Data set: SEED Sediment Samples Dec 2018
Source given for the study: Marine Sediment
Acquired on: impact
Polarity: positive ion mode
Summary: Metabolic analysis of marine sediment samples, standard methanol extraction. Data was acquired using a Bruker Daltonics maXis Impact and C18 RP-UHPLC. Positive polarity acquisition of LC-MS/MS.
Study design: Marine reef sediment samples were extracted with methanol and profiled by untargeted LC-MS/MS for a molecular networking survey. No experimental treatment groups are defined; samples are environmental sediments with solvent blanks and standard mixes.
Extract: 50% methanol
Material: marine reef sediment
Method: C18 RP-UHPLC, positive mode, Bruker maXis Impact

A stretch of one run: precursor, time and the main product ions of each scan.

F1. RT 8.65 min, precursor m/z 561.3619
{[561.362,100%] | [559.519,3%] | [559.411,1%] | [559.137,3%] | [226.952,2%] | [184.891,2%]}

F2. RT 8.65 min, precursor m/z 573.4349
{[573.435,100%] | [540.359,3%] | [539.853,4%] | [539.348,12%] | [184.890,2%]}

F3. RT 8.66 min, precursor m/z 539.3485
{[539.348,100%] | [336.928,2%] | [284.297,2%] | [282.283,2%] | [256.264,3%] | [226.946,1%] | [216.923,2%] | [200.952,15%] | [158.963,2%] | [90.976,2%]}

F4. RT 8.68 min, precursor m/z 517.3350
{[517.335,100%] | [515.391,1%] | [311.295,2%] | [90.975,1%]}

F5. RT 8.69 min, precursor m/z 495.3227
{[495.322,100%] | [493.223,4%] | [311.295,5%] | [226.950,4%] | [184.888,7%] | [158.963,11%] | [90.978,7%]}

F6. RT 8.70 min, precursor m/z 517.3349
{[517.336,100%] | [184.885,5%]}

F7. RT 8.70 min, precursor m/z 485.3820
{[485.382,100%] | [482.261,7%] | [311.297,15%] | [283.269,5%] | [228.234,7%] | [216.924,8%] | [184.889,12%] | [158.962,12%] | [90.977,7%]}

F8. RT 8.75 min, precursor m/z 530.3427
{[530.342,100%] | [200.954,8%] | [184.884,1%] | [64.978,2%]}

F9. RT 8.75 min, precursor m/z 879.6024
{[879.602,100%] | [877.593,1%] | [608.876,1%] | [478.861,1%] | [472.899,1%] | [412.864,1%] | [336.930,2%] | [226.951,2%] | [216.928,1%] | [200.953,1%] | [158.966,1%]}

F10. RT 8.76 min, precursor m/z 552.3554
{[552.356,100%] | [550.626,50%] | [226.952,13%] | [158.964,12%]}

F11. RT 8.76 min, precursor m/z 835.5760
{[835.576,100%] | [833.556,6%] | [362.933,1%] | [294.938,1%] | [226.951,2%] | [200.954,1%]}

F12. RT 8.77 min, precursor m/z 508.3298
{[508.329,100%] | [184.887,4%]}
